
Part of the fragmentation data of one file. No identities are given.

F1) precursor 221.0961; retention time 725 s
strong (>30%): 221.096
medium (5-30%): 179.086
weak (<5%): 203.086
